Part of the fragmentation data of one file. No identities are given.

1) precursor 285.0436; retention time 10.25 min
# ≤ 5 %
179.001
# 5–25 %
257.049
# > 25 %
285.044
